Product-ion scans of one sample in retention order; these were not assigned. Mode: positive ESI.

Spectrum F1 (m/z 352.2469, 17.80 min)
352.245 999
334.248 307
316.223 100
299.204 291
282.158 282
91.056 214
67.055 46

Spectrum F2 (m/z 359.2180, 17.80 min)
341.142 999
290.106 42
290.090 84
269.230 121
251.073 156
187.078 135
86.098 114

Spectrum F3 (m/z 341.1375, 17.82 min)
323.124 381
265.071 345
263.095 229
229.041 428
228.098 961
227.062 320
219.083 419
202.068 402
182.070 859
181.061 381
167.081 457
165.079 273
165.066 999
152.061 785
145.060 255
137.063 331
109.067 295
81.033 127

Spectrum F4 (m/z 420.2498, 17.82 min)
403.111 267
402.246 999
402.224 67
384.228 488
374.170 257
356.232 376
246.123 260
232.142 708
218.136 270
218.121 441
216.108 98
200.075 94
163.066 85
162.063 653
150.063 163
149.020 223

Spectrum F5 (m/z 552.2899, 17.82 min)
420.246 999
417.225 39
402.239 147
384.234 175
374.242 74
232.144 107
218.129 141
204.111 27
176.071 25
162.067 65

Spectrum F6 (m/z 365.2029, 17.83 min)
347.196 26
302.142 24
252.114 22
248.131 102
248.116 32
247.033 43
225.099 31
220.132 999
213.094 40
163.078 26
118.082 22
103.055 42
72.083 346
55.059 48

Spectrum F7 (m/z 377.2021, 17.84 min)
349.165 999
246.113 335
209.116 773
149.137 261
135.079 331
99.043 71
81.075 257
69.076 178

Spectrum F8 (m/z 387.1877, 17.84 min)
387.184 999
295.086 24
288.119 583
264.125 67
183.019 56
175.075 27

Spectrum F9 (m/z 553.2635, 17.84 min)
553.265 308
474.208 999
467.221 496
422.192 673
421.250 874
420.249 202
375.152 761
344.058 304
240.098 808
228.136 297
223.081 245
212.101 430
211.102 238
183.117 244
167.074 254
166.085 486
120.079 287
86.098 213

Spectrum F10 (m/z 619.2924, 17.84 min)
619.297 765
493.223 303
411.209 831
410.216 138
264.145 999
263.141 111
263.129 499
70.068 229

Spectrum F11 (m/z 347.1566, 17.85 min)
201.009 351
182.081 251
172.868 81
154.085 999
145.102 149
125.096 208
91.062 59
83.053 56
72.046 53

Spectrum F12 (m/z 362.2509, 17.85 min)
327.220 307
327.208 184
309.216 40
309.201 179
291.194 999
273.186 299
237.132 383
209.120 65
191.145 31
169.099 88
153.131 28
121.098 199
120.091 124
109.101 47
79.056 141
67.053 37
55.057 67

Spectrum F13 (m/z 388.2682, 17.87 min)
355.067 904
335.232 30
335.211 30
281.052 167
266.996 999
265.023 81
265.006 41
250.975 66
250.958 263
248.974 52
246.009 26
191.000 46
129.065 57
129.056 47
111.044 105
93.069 64
83.048 91
73.047 326

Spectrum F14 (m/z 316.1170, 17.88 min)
270.104 312
148.078 84
123.042 38
120.077 999
103.049 105
91.053 148

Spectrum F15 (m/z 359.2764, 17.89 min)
342.096 484
253.033 416
200.112 370
173.083 344
162.097 999
86.096 728
72.081 666

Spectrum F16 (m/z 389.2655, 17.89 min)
389.264 377
356.068 999
268.006 241
267.993 433
267.000 288
251.975 117
250.963 140
248.994 93
208.034 170
207.033 169
191.005 752
74.049 25
73.050 25

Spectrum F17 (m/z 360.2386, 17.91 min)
325.200 999
307.186 225
289.179 327
289.156 145
271.171 106
235.140 131
235.132 164
171.102 363
159.083 81
157.082 402
148.990 104
145.106 77
139.076 151
128.067 97
101.022 107
83.090 117
67.056 140
65.041 69

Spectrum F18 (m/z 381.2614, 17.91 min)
381.256 999
363.134 78
233.127 63
197.074 101
179.031 55
133.101 36

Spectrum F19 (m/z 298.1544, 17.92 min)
282.075 92
282.048 759
266.017 920
249.988 999
248.995 130
235.151 169
192.984 401
182.049 37
171.106 108
171.096 72
171.086 144
154.063 308
144.079 610
143.076 362
130.062 440
128.061 280
128.044 62
127.088 93

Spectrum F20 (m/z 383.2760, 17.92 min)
383.278 999
351.178 154
251.092 130
235.080 36
159.047 59

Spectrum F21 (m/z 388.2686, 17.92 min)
388.266 122
371.124 96
371.097 96
355.068 770
281.048 114
266.999 999
250.969 167
250.951 167
248.985 108
222.938 56
207.046 71
190.998 34
145.104 45
137.062 116
133.017 100
121.105 41
111.035 118
73.048 169

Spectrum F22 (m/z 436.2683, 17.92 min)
436.264 617
277.216 101
277.186 76
171.097 218
149.025 166
135.088 106
125.098 127
124.041 999
97.100 45
67.058 25
55.020 22

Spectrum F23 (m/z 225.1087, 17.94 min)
209.040 141
209.027 999
193.003 388
192.993 371
191.998 68
180.961 33
166.975 32
164.965 188
164.925 94
162.954 125
120.995 27
77.040 364

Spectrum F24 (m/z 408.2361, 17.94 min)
408.240 999
347.231 670
313.180 318
271.172 370
269.191 922
267.172 147
197.127 63
185.125 61
182.107 121
159.123 170
149.027 165
147.084 109
131.081 206
119.078 196
105.072 46
83.056 123

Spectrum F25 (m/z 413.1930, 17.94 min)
413.193 999
395.239 27
279.235 59
195.051 25
135.115 10

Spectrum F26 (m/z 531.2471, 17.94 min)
351.186 385
351.166 128
333.167 999
273.085 113
237.074 211
211.057 149

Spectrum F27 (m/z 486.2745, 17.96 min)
486.275 999
450.143 68
205.074 11

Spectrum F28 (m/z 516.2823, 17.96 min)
498.214 329
426.169 102
286.060 999
286.046 749
268.071 242
227.039 667

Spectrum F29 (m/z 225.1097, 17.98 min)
209.032 999
192.997 848
191.001 28
177.971 107
166.984 130
165.082 26
164.966 26
162.951 51
133.011 46
98.977 60
84.958 37

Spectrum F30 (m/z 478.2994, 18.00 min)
275.195 999
195.133 732
159.127 330
155.103 391
149.132 64
119.087 57
107.085 54

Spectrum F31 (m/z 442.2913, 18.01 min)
442.285 149
311.206 623
287.207 240
231.170 887
212.135 999
212.114 438
194.119 148
184.140 240
184.123 404
182.114 48
152.100 174
99.043 334
86.098 555
72.083 405
55.054 105

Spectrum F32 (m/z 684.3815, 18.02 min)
684.383 999
666.278 110
429.096 374
429.081 220
355.078 80
355.062 120
341.038 157
341.014 509
324.994 230
267.003 277
264.145 138
227.174 192
221.083 284
207.034 244
147.062 51
73.046 109

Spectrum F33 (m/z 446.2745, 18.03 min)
134.045 999
73.046 105

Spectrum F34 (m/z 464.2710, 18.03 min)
464.274 999
446.280 37
406.104 53
351.199 65
351.186 454
333.171 48
252.120 187
186.118 36
74.097 15

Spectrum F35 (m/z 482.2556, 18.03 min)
464.308 152
335.166 129
301.223 850
301.208 488
283.233 237
283.213 352
283.202 999
283.186 148
265.195 344
250.158 222
183.118 95
171.105 345
155.111 44
147.080 235
133.099 203
105.067 36

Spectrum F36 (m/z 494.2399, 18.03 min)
430.206 127
379.188 596
266.092 870
238.095 999
209.072 686
199.091 65
181.075 461

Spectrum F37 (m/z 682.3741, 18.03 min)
682.375 999
583.304 309
565.297 61
555.336 60
555.319 30
519.299 29
484.250 141
448.208 54
384.220 50
369.215 49
351.191 216
325.207 69
298.157 44
169.132 67
155.083 159
70.065 32

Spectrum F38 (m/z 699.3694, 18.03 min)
682.387 999
681.364 117
566.291 375
538.319 157
538.294 313
475.257 929
415.224 138
342.190 250
322.179 202
322.160 121
314.193 160
314.181 120
281.151 170
245.137 106
245.116 176
239.149 35

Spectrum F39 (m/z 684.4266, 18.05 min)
684.418 999
571.326 102
429.081 687
429.055 133
399.266 85
355.068 161
341.018 790
281.050 125
263.150 69
221.084 143
207.031 31

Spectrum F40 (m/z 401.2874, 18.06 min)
401.308 368
401.292 999
401.188 53
401.130 473

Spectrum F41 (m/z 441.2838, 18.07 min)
441.283 999
423.377 137
405.354 134
160.132 28
120.084 73
81.070 60

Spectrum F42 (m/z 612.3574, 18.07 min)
357.083 370
357.069 999
356.078 443
356.058 222
355.066 295
295.235 539
295.219 471
287.154 697
287.141 299
283.043 198
281.052 263
277.211 685
267.001 640
229.077 237
173.123 258
173.110 232
171.100 230
155.107 439

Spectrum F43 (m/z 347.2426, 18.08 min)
225.132 901
175.109 199
147.120 728
128.057 510
123.074 999
119.084 246
109.068 157
98.982 299
91.056 860

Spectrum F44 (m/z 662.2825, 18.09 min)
417.157 999
263.081 113
209.083 152
209.072 530
191.070 531
181.046 188
167.068 45
149.055 85

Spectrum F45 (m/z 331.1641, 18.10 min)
316.067 106
315.051 999
315.029 152
314.044 59
313.044 79
287.065 76
287.039 76
285.037 214
273.042 123
270.051 324
269.050 49
258.048 102
242.053 151
229.039 68
214.130 55
213.088 65
203.033 90
98.984 122

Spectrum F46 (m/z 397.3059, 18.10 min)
397.307 302
379.291 374
379.275 413
361.277 999
344.267 75
344.252 75
337.208 74
273.187 167
257.142 97
245.191 127
185.134 55
178.088 108
164.073 104
151.075 149
147.085 74
107.053 84
91.056 96
79.054 90

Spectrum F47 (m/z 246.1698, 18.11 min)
228.123 31
200.163 212
144.094 50
132.105 125
132.094 59
130.885 35
121.089 34
86.098 999
84.082 66
77.041 64
74.063 36
70.981 26
69.071 244

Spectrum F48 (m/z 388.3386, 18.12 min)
371.104 275
355.084 135
355.072 599
335.228 87
285.005 32
281.051 144
266.996 999
265.019 93
265.002 47
250.972 369
248.990 45
205.006 27
178.091 38
159.119 36
129.054 65
111.041 40
73.060 37
73.048 139

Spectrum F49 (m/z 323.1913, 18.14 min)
221.107 593
206.079 191
157.107 999
156.098 498
147.080 725
111.077 140
107.084 550
105.068 272
79.053 354
56.964 100

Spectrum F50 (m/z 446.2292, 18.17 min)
410.214 955
342.010 654
325.989 213
287.129 999
287.115 200
277.220 393
269.124 387
264.136 575
259.204 380
246.186 555
140.069 419
88.043 332
87.106 440
86.098 602
73.050 302

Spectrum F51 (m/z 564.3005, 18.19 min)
262.141 987
234.159 999
173.064 115
169.100 226
86.098 444

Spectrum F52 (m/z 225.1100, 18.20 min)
209.048 150
209.030 999
192.996 958
190.996 718
177.975 208
164.966 200
162.944 44
161.955 132
105.036 71
77.041 122
73.050 59

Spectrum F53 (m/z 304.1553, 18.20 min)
304.156 47
286.138 182
240.137 999
212.142 118
187.077 368
186.081 294
172.864 248
128.061 61
55.058 100

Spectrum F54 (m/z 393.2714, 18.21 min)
393.266 716
357.253 171
165.038 232
151.028 999
150.022 885

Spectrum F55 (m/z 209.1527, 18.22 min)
149.903 220
132.903 999
91.055 315
70.071 401
67.056 49

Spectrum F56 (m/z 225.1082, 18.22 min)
209.029 999
193.002 732
191.026 33
190.981 165
180.958 64
177.981 64
166.985 248
164.971 92
162.949 122
137.019 112
133.015 28
95.083 70
81.035 86
73.050 41

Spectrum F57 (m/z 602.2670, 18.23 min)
602.267 248
265.068 999
152.106 37
70.067 59

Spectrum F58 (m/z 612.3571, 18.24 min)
612.352 872
402.983 314
357.069 999
357.050 259
356.065 222
355.076 960
282.047 723
281.044 328
277.211 489
268.012 320
266.999 352
229.073 237
222.093 233
221.088 349
195.140 438
147.063 190
135.116 182
97.028 231

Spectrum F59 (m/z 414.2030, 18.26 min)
414.200 547
370.186 276
370.166 999
324.180 64
207.110 52
179.120 335
132.079 62

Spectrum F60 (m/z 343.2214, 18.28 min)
290.170 127
201.117 105
200.158 999
116.072 440
105.072 76
101.026 56
86.098 397
81.073 100
79.054 33
70.065 264

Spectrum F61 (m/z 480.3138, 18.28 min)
295.227 66
259.209 166
252.080 999
249.149 122
224.080 713
213.154 150
195.136 198
195.067 72
195.049 359
171.104 269
167.055 432
161.125 33
151.113 127
67.056 63

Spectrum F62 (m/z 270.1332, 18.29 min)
224.128 999
182.085 50
182.076 300
168.066 384
166.054 32
164.989 63
156.077 138
156.060 800
152.035 229
147.075 120
132.078 114

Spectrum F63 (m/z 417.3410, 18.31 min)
417.336 999
191.072 27
181.053 104
181.041 26
167.066 186
155.098 36
153.052 36
149.022 12
104.103 10
103.057 15

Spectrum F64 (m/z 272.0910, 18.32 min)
226.085 999
156.893 266
92.052 357
55.019 39

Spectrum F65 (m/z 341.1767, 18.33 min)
267.180 63
267.165 144
229.043 46
199.106 23
167.089 21
165.066 106
164.106 28
154.086 999
152.071 31
152.058 68
126.091 326
108.085 43
91.052 26
86.099 31
84.084 20
84.050 93
67.053 20

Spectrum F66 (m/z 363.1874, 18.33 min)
363.191 999
335.152 175
217.055 234
145.004 38

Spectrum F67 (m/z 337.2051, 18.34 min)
273.173 999
231.133 197
217.157 254
194.117 601
189.162 178
184.137 234
184.120 117
183.119 175
179.106 116
175.142 114
175.107 229
171.120 169
157.106 216
145.100 156
120.079 755
119.080 330
103.058 175
99.043 129

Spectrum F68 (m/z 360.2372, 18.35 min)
360.241 124
325.211 118
307.194 229
307.187 343
289.190 999
227.066 49
183.073 132
175.015 43
163.108 125
81.073 147
67.060 27
55.060 48

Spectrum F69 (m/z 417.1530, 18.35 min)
387.173 62
191.070 306
181.045 999
173.068 125
167.073 813
163.080 81
148.048 231
143.043 38
131.053 217
127.050 71
124.056 106
123.047 70
106.041 65
103.051 64
78.045 84

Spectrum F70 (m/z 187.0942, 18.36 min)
128.945 58
105.936 212
100.956 103
100.931 465
98.982 51
72.938 612
71.930 262
67.059 169
59.933 120
56.967 78
56.951 194
55.937 999

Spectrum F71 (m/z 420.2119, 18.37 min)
211.143 999
183.154 377
165.060 57
157.091 126
155.108 55
136.077 208
120.083 49
86.100 103

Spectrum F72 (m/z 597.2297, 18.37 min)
409.023 999
201.095 350
177.060 493

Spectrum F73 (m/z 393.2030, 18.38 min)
191.082 322
163.114 149
150.025 999
93.067 337
77.040 102

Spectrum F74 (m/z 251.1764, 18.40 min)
233.160 999
205.166 375
178.916 140
149.110 192
147.086 63
135.090 335
134.999 243
123.094 407
122.084 347
122.079 116
121.078 691
98.983 52
80.050 234
68.052 43
56.969 277
55.056 78

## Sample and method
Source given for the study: vinegar
Instrument: Agilent 5977B,  TripleTOF5600
This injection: material: commercial vinegar
Project: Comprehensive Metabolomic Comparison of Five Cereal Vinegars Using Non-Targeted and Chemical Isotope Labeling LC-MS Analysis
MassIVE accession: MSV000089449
